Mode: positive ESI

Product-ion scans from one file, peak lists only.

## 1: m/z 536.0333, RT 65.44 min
++++ (over 50%):
536.033
